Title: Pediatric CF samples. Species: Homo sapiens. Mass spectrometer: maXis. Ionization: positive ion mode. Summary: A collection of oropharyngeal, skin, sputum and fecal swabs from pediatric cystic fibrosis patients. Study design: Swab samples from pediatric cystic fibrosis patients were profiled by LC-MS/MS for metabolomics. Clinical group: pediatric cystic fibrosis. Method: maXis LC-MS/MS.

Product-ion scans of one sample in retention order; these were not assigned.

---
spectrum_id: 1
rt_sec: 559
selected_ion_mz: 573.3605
Mz: [51.005, 104.991, 107.088, 133.091, 137.023, 139.033, 165.017, 167.038, 183.029, 193.159, 203.189, 211.019, 226.157, 239.019, 257.029, 258.033, 519.414, 571.402]
RelativeIntensity: [0.03, 0.04, 0.04, 0.04, 0.05, 0.03, 0.08, 0.06, 0.30, 0.03, 0.04, 0.12, 0.04, 0.15, 1.00, 0.21, 0.04, 0.08]

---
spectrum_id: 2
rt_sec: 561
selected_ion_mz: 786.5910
Mz: [139.082, 163.079, 181.124, 184.074, 203.052, 221.143, 226.869, 241.176, 309.237, 311.291, 312.293, 379.359, 447.329, 461.275, 564.473, 783.578, 784.545, 784.611]
RelativeIntensity: [0.11, 0.10, 0.14, 0.27, 0.10, 0.13, 0.10, 0.12, 0.12, 1.00, 0.25, 0.19, 0.10, 0.13, 0.10, 0.10, 0.13, 0.10]

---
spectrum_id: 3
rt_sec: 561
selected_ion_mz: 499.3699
Mz: [90.978, 98.104, 107.048, 149.098, 191.105, 200.242, 209.116, 254.252, 293.169, 309.267, 383.209, 400.294, 459.312, 459.348, 461.327, 481.384, 497.364, 499.372]
RelativeIntensity: [0.09, 0.07, 0.06, 0.09, 0.07, 0.09, 0.14, 0.07, 0.06, 0.06, 0.06, 0.09, 0.07, 0.09, 0.10, 0.06, 0.16, 1.00]

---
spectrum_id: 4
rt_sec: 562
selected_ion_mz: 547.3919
Mz: [113.098, 147.081, 161.062, 179.071, 185.077, 189.161, 191.137, 197.130, 199.134, 221.113, 225.070, 235.128, 282.155, 309.278, 319.241, 320.216, 385.366, 545.374]
RelativeIntensity: [0.11, 0.09, 0.12, 0.14, 0.28, 0.09, 0.17, 0.11, 0.10, 0.22, 0.17, 0.20, 0.17, 1.00, 0.10, 0.12, 0.09, 0.15]

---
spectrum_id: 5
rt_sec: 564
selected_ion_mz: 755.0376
Mz: [87.045, 115.078, 117.091, 139.113, 157.120, 175.134, 186.122, 215.143, 227.123, 233.173, 234.176, 349.264, 447.292, 465.340, 560.504, 576.495, 751.505, 753.497]
RelativeIntensity: [0.16, 0.17, 0.57, 0.15, 0.18, 0.65, 0.30, 0.19, 0.18, 1.00, 0.19, 0.19, 0.18, 0.20, 0.18, 0.25, 0.16, 0.29]

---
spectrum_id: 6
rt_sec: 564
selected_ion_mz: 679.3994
Mz: [117.093, 135.079, 147.120, 227.134, 287.272, 311.289, 323.082, 337.101, 365.137, 394.133, 450.295, 467.334, 621.292, 621.331, 623.329, 677.380, 677.462, 679.402]
RelativeIntensity: [0.09, 0.11, 0.08, 0.08, 0.10, 0.08, 0.08, 0.18, 0.50, 0.09, 0.08, 0.10, 0.13, 0.12, 0.15, 0.74, 0.17, 1.00]

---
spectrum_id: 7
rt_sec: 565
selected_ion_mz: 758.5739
Mz: [157.122, 184.054, 184.074, 233.172, 243.211, 260.235, 279.249, 291.224, 331.209, 447.285, 560.505, 563.373, 622.412, 755.443, 755.533, 755.568, 756.430, 756.584]
RelativeIntensity: [0.43, 0.29, 1.00, 0.38, 0.31, 0.43, 0.29, 0.30, 0.27, 0.42, 0.65, 0.40, 0.32, 0.32, 0.29, 0.53, 0.46, 0.35]

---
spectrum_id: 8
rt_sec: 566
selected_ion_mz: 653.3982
Mz: [147.115, 235.053, 259.213, 293.163, 311.292, 312.293, 321.135, 337.103, 338.105, 355.318, 465.347, 506.438, 585.408, 585.487, 586.415, 607.389, 651.386, 651.456]
RelativeIntensity: [0.07, 0.07, 0.06, 0.06, 1.00, 0.37, 0.06, 0.39, 0.10, 0.07, 0.06, 0.07, 0.44, 0.06, 0.13, 0.17, 0.07, 0.13]

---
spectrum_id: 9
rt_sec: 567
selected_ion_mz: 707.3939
Mz: [157.122, 199.127, 242.142, 306.071, 316.286, 361.153, 419.185, 476.246, 481.360, 510.356, 585.411, 649.319, 703.531, 704.487, 705.384, 705.454, 705.486, 707.398]
RelativeIntensity: [0.09, 0.08, 0.07, 0.06, 0.06, 0.07, 0.08, 0.07, 0.07, 0.07, 0.10, 0.10, 0.15, 0.14, 1.00, 0.21, 0.20, 0.50]

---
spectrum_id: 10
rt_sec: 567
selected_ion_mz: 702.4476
Mz: [177.113, 257.024, 321.058, 349.055, 352.076, 367.064, 368.082, 369.081, 369.155, 377.116, 378.124, 405.115, 423.125, 480.188, 509.376, 553.253, 700.520, 702.453]
RelativeIntensity: [0.42, 0.23, 0.47, 0.34, 0.23, 0.59, 0.22, 0.21, 0.39, 0.26, 0.37, 0.22, 1.00, 0.21, 0.22, 0.23, 0.22, 0.52]

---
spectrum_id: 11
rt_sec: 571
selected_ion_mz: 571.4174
Mz: [97.103, 129.072, 157.025, 165.127, 199.149, 209.082, 261.110, 285.247, 287.150, 312.295, 342.785, 344.306, 357.307, 536.484, 538.435, 553.425, 569.426, 571.419]
RelativeIntensity: [0.04, 0.05, 0.04, 0.03, 0.03, 0.03, 0.04, 0.04, 0.04, 0.04, 0.05, 0.04, 0.03, 0.03, 0.04, 0.04, 0.03, 1.00]

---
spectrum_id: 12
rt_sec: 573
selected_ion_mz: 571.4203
Mz: [91.076, 135.114, 149.164, 153.058, 163.083, 181.082, 197.085, 217.113, 263.244, 271.264, 307.223, 325.207, 352.298, 418.297, 555.445, 568.589, 569.426, 571.417]
RelativeIntensity: [0.07, 0.08, 0.07, 0.08, 0.07, 0.09, 0.10, 0.08, 0.07, 0.07, 0.07, 0.08, 0.07, 0.08, 0.07, 0.07, 0.10, 1.00]
